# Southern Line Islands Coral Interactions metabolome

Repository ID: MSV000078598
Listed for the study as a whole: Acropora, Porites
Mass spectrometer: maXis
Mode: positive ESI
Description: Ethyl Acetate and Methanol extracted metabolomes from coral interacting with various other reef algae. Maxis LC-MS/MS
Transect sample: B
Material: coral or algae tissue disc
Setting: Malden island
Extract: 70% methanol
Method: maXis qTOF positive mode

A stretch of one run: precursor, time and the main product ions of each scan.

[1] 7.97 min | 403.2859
- abundant (over 20%): 109.070	109.101	115.006	121.099	122.981	124.112	144.032	147.096	169.105	173.104	177.165	179.963	190.109	199.130	200.985	203.144	233.151	235.137	247.106	248.133	265.111	287.147	295.200	304.185	305.154	313.200	317.264	319.974	343.197	345.143	346.236	365.210	367.187	368.190	401.303	403.286

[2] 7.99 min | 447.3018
- abundant (over 20%): 109.099	113.055	123.038	129.092	134.862	141.012	151.150	161.058	161.096	177.049	191.057	193.054	195.031	205.145	211.098	235.121	239.146	257.104	266.916	314.179	329.912	333.264	335.091	343.187	344.697	359.142	359.236	367.192	371.175	371.240	380.275	387.184	390.308	445.208	445.327	447.298

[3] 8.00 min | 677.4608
- abundant (over 20%): 349.213	373.211	395.325
- less abundant (5 to 20%): 109.099	121.062	176.139	184.078	211.066	216.915	218.086	263.129	305.213	328.240	333.282	344.194	350.295	351.204	352.837	353.289	363.185	367.185	369.232	369.264	371.248	374.216	377.045	379.271	386.339	401.172	447.302	465.255	541.144	553.268	561.288	673.516	675.563

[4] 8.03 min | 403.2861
- abundant (over 20%): 93.077	110.103	115.076	121.101	145.099	182.197	183.074	213.118	218.060	230.146	233.133	249.184	251.045	261.080	263.123	263.174	275.124	289.174	289.215	311.066	319.217	321.200	331.197	331.266	335.722	337.207	343.197	345.137	346.236	356.229	363.148	387.224	400.376	401.226	401.303	401.308

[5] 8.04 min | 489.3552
- abundant (over 20%): 95.090	123.116	124.050	140.116	157.072	164.920	177.165	193.157	233.084	238.125	263.160	293.165	305.102	319.224	328.226	331.229	333.156	338.261	343.189	349.200	361.209	363.280	369.203	402.345	407.255	419.265	427.239	427.319	427.346	428.330	431.144	431.276	447.297	471.327	487.333	487.419

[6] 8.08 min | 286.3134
- abundant (over 20%): 77.901	91.056	95.090	105.070	107.092	109.099	117.071	119.086	121.101	123.083	129.076	131.085	135.118	142.078	145.100	155.080	157.101	172.113	172.225	173.130	187.113	197.129	213.170	230.167	237.085	239.186	249.093	257.110	270.276	284.180
- less abundant (5 to 20%): 63.886	118.074	118.923	120.880	133.095	181.094

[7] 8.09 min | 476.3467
- abundant (over 20%): 221.152	305.247	336.298	343.194	344.200	349.219	359.655	361.206	361.263	461.391
- less abundant (5 to 20%): 63.059	99.045	163.113	173.140	191.178	193.082	205.117	206.173	247.124	283.154	292.208	304.994	326.738	333.271	345.208	357.243	363.166	367.203	411.182	417.333	435.311	443.199	461.339	473.320	474.367	474.416

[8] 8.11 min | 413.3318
- abundant (over 20%): 80.885	109.103	113.000	114.096	116.075	121.103	123.080	123.116	144.094	153.055	154.155	164.085	191.082	195.089	207.060	207.080	208.086	211.144	215.174	217.088	218.916	228.979	231.095	261.150	302.185	327.218	328.215	343.143	345.222	355.245	360.818	361.212	363.246	369.218	375.224	398.204

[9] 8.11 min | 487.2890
- abundant (over 20%): 149.099	173.093	175.136	178.131	221.079	226.951	228.173	237.103	239.072	263.174	275.183	282.194	293.175	296.140	319.657	327.663	330.165	342.163	343.197	344.242	369.208	371.231	384.904	415.234	415.274	421.256	421.295	449.796	457.253	484.261	484.353	484.818	485.284	485.337	485.355	487.291

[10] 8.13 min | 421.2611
- abundant (over 20%): 109.068	121.029	125.056	135.118	137.135	151.140	153.052	157.099	163.113	177.086	179.064	209.084	221.115	223.081	231.140	245.079	265.173	276.099	277.098	277.148	294.078	302.223	309.204	321.086	354.922	359.243	359.270	371.063	387.258	401.303	418.301	419.204	419.245	419.279	419.320	421.255

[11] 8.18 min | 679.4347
- abundant (over 20%): 115.074	125.134	184.080	226.950	238.144	247.131	254.935	259.135	263.165	265.112	265.151	273.118	276.165	295.148	303.117	307.184	309.163	333.261	349.176	355.234	361.269	369.230	375.283	376.317	387.244	403.316	419.337	429.254	434.295	467.245	478.359	546.776	588.358	594.248	628.381	676.452

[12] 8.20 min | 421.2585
- abundant (over 20%): 125.060	135.044	137.135	153.055	171.008	171.070	297.101	322.218	337.197	361.258	419.277
- less abundant (5 to 20%): 107.086	136.076	165.092	172.066	181.028	211.205	218.086	225.048	274.260	290.204	304.225	309.120	310.140	313.249	336.258	355.204	361.233	362.268	363.159	374.323	381.232	381.270	393.227	418.208	419.219

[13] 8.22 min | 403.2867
- abundant (over 20%): 95.087	103.897	115.074	142.997	143.069	149.026	153.092	160.988	171.109	177.128	189.164	191.106	195.137	203.113	214.093	249.191	262.916	277.098	283.155	285.211	291.175	291.233	311.304	317.207	319.234	331.204	333.192	343.231	344.236	345.178	345.233	385.268	385.276	387.220	401.294	401.384

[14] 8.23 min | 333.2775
- abundant (over 20%): 73.874	107.086	117.066	125.094	135.055	139.988	153.023	156.985	157.102	159.936	165.092	193.082	194.073	194.948	195.028	215.099	221.121	221.148	226.079	226.999	240.268	243.173	255.123	262.071	273.157	275.161	285.188	315.169	331.146	331.175	331.208
- less abundant (5 to 20%): 94.924	176.139	330.857

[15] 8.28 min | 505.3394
- abundant (over 20%): 119.082	121.103	190.936	191.179	207.098	218.995	226.945	249.111	249.147	250.178	255.301	277.149	277.188	291.161	293.025	318.211	321.168	332.208	345.189	368.997	375.324	377.197	377.227	387.216	391.777	392.182	395.164	417.307	426.134	446.276	447.284	492.041	503.331	503.408	503.462	503.795

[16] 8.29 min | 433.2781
- abundant (over 20%): 124.012	125.000	131.069	134.980	144.056	190.107	203.030	219.146	221.053	226.954	237.107	259.160	259.243	276.099	277.175	289.141	291.202	293.182	297.694	301.142	311.283	331.266	333.214	339.286	343.250	347.144	371.283	373.287	374.357	375.178	375.209	388.321	431.230	431.274	431.289	431.377

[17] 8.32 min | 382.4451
- abundant (over 20%): 95.087	97.114	101.060	105.069	121.099	123.120	125.022	128.063	133.066	137.098	145.099	150.090	151.147	153.092	169.989	184.074	186.227	187.220	191.002	202.172	209.124	221.118	242.931	245.151	255.921	257.069	286.325	292.232	307.195	313.235	323.133	345.204	353.114	357.217	363.235	380.292

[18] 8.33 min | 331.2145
- abundant (over 20%): 95.083	111.120	123.078	148.970	160.120	167.082	173.039	179.086	183.076	201.135	201.855	225.111	227.182	233.069	235.971	240.076	253.210	255.091	273.147	284.301	289.147	299.180	303.020	315.161	319.195	329.229	331.212
- less abundant (5 to 20%): 326.061

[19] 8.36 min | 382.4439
- abundant (over 20%): 109.100	123.078	123.123	135.080	137.097	137.133	139.114	149.097	149.131	153.156	154.128	159.116	190.074	217.147	225.165	239.137	242.296	273.124	293.179	295.193	296.188	299.180	313.211	321.179	333.258	335.219	345.208	353.237	357.199	382.443
- less abundant (5 to 20%): 98.982	113.093	180.102	279.117	331.215	349.234

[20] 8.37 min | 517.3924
- abundant (over 20%): 116.959	136.088	153.055	159.144	193.046	195.062	206.053	218.928	219.137	259.087	264.131	265.106	289.185	291.229	317.271	319.187	347.263	373.207	385.284	387.283	407.219	427.309	429.282	453.232	458.378	459.341	461.357	492.368	499.370	501.307	510.313	514.404	515.269	515.381	515.409	515.445

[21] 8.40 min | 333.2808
- abundant (over 20%): 95.087	106.072	107.086	109.105	112.991	113.949	116.965	121.106	123.078	123.119	126.093	128.988	135.010	135.082	140.979	147.033	147.115	150.952	167.082	172.034	179.067	186.137	205.197	223.093	225.113	247.152	259.150	275.081	275.114	275.993	277.135	277.211	295.196	300.120	317.058	331.208

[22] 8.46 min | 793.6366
- abundant (over 20%): 221.174	236.160	250.176	251.180	266.172	408.306
- less abundant (5 to 20%): 75.099	101.108	123.072	150.087	164.109	178.122	206.148	220.167	222.178	223.183	237.166	248.163	249.168	269.015	295.073	335.364	362.307	363.197	363.303	371.237	405.255	406.295	407.239	407.306	409.179	409.261	409.315	413.273	428.203	544.349

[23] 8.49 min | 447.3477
- abundant (over 20%): 111.041	113.101	123.087	134.069	153.050	163.111	165.056	193.013	199.062	247.140	261.022	263.169	265.144	283.087	285.191	303.151	314.208	321.182	331.164	331.217	333.173	337.119	359.255	373.248	377.237	389.314	390.245	390.308	405.369	419.275	444.256	444.293	444.466	445.320	445.367	445.419

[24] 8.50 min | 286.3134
- abundant (over 20%): 95.007	98.103	102.094	103.095	108.138	114.094	116.105	123.085	123.118	124.120	127.033	135.114	136.927	144.132	145.099	146.122	157.022	158.156	163.118	172.029	172.173	183.044	184.112	185.118	190.153	220.139	229.112	229.232	238.106	241.197	266.169	279.103	284.224	284.294
- less abundant (5 to 20%): 224.141	282.247

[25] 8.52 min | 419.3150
- abundant (over 20%): 107.044	109.097	126.964	127.076	142.066	149.026	165.092	178.046	179.086	181.084	193.079	193.154	203.107	205.108	207.028	229.088	267.125	285.130	291.154	291.191	305.325	314.211	331.254	333.228	335.207	349.261	355.241	358.229	359.211	361.265	363.143	371.226	372.229	389.233	417.262	417.329

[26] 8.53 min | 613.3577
- abundant (over 20%): 118.977	125.062	143.094	147.128	155.011	159.115	163.112	165.056	169.103	171.109	173.134	195.117	199.112	223.102	225.090	237.137	237.168	247.163	249.179	262.168	267.130	275.152	289.206	300.155	304.192	330.151	331.294	369.229	371.193	401.313	417.297	475.299	493.313	553.311	574.302	610.509

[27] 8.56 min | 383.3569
- abundant (over 20%): 81.041	107.083	108.079	109.103	110.102	115.042	115.074	119.952	123.118	127.114	141.057	147.962	151.033	177.060	180.990	186.111	191.104	192.184	193.085	195.112	201.025	206.013	211.028	221.083	221.118	249.188	265.151	322.214	324.867	330.169	331.215	341.222	367.004	370.796	377.920	379.167

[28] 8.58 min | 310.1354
- abundant (over 20%): 109.098	111.125	114.095	121.103	128.106	131.072	153.136	169.077	171.104	178.075	180.169	207.089	207.142	219.099	221.083	222.164	228.116	234.098	235.103	237.140	241.082	241.104	242.042	242.113	249.101	250.111	255.105	256.262	257.093	257.115	264.108	268.297	271.121	276.268
- less abundant (5 to 20%): 171.013	195.084

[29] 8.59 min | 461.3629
- abundant (over 20%): 109.099	123.096	133.066	135.001	135.096	189.052	189.131	191.071	207.143	218.177	255.098	263.174	269.143	284.271	287.144	292.133	321.200	331.092	333.274	344.893	351.187	366.405	375.136	388.278	397.327	399.281	399.361	401.319	415.255	431.297	440.146	443.388	459.250	459.308	459.344	459.478

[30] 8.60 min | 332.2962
- abundant (over 20%): 107.083	109.103	123.127	131.080	132.089	135.110	159.112	166.915	174.090	184.131	190.999	191.110	206.125	221.077	240.270	246.143	258.859	275.117	283.178	290.184	298.254	315.197

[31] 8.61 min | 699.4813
- abundant (over 20%): 117.090	148.121	155.093	158.963	166.090	176.142	208.115	215.148	227.122	235.797	274.191	284.187	289.171	294.939	294.987	303.113	312.151	326.163	357.243	383.177	387.239	389.229	391.189	407.238	411.357	418.375	419.340	427.273	430.949	435.286	447.374	462.383	466.342	574.178	596.194	635.319

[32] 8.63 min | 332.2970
- abundant (over 20%): 106.898	109.101	122.036	123.085	123.114	128.952	135.119	137.095	137.135	147.120	151.150	167.111	175.108	178.163	203.090	204.178	218.154	221.154	230.026	231.204	233.121	236.099	239.143	263.136	272.204	273.180	276.903	313.200	317.207	320.238
- less abundant (5 to 20%): 267.112

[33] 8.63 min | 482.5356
- abundant (over 20%): 181.086	254.285	341.234	401.340	465.524	480.514	482.530
- less abundant (5 to 20%): 116.052	121.058	121.110	123.114	127.112	149.130	165.130	184.082	196.203	197.085	213.168	253.143	255.276	258.280	259.180	263.132	265.180	275.164	282.314	292.191	294.168	306.780	312.278	325.199	372.146	441.287	447.071	480.302	480.359

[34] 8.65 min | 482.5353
- abundant (over 20%): 324.358	464.515	479.267	480.514	482.530
- less abundant (5 to 20%): 110.101	111.114	122.869	123.039	140.078	162.103	167.090	183.063	191.143	195.142	217.155	235.122	239.020	254.281	255.285	277.264	282.310	288.931	305.078	318.033	324.239	340.244	359.244	389.255	391.185	393.223	430.396	465.519	465.560	479.177	480.267

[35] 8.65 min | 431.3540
- abundant (over 20%): 92.998	121.101	123.038	124.030	125.058	134.971	147.077	152.106	191.181	223.105	227.179	227.948	230.926	239.121	278.831	287.130	305.245	319.184	321.118	321.207	337.306	345.196	345.314	347.211	361.272	363.197	365.237	371.183	374.307	387.224	387.251	414.302	429.253	429.267	429.323	431.349

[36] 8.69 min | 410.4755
- abundant (over 20%): 410.471
- less abundant (5 to 20%): 57.052	113.004	123.121	125.060	135.087	135.114	139.020	139.114	144.082	145.104	149.133	151.150	168.939	171.075	177.181	188.117	189.027	189.125	189.161	205.088	210.009	214.250	222.128	231.131	237.070	241.132	242.283	247.030	267.131	312.186	313.150	371.151	375.162	385.166	393.361

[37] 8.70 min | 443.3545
- abundant (over 20%): 443.352
- less abundant (5 to 20%): 123.080	125.125	128.076	132.108	135.117	148.049	149.089	150.090	153.124	163.075	165.158	176.988	191.950	195.000	197.090	203.010	233.191	243.105	245.201	250.150	265.163	301.217	315.168	316.275	323.233	332.288	346.302	351.291	387.279	387.337	393.258	405.256	440.241	441.251	441.345

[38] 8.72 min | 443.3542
- abundant (over 20%): 85.916	101.060	109.103	113.065	123.085	137.093	149.048	149.133	165.169	172.941	177.125	190.090	193.076	213.173	239.096	249.077	265.144	301.162	310.164	311.142	327.242	332.288	333.141	345.161	360.954	373.273	373.321	374.218	378.214	387.302	389.196	401.296	425.245	440.141	441.271	441.351

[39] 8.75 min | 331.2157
- abundant (over 20%): 91.062	98.065	120.090	137.100	139.116	141.043	153.104	158.127	159.114	161.096	161.133	166.165	175.039	189.090	193.066	196.061	207.037	212.126	223.073	229.106	257.954	289.175	311.154	329.190

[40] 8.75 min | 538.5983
- abundant (over 20%): 536.611	538.593
- less abundant (5 to 20%): 109.101	111.125	113.059	125.003	137.098	137.114	137.133	139.111	153.050	165.087	177.089	205.154	217.120	237.119	256.276	267.089	270.332	277.291	282.241	287.107	308.145	321.208	325.054	353.202	399.775	401.272	422.469	437.703	471.415	475.460	487.597	521.576	535.443	536.281
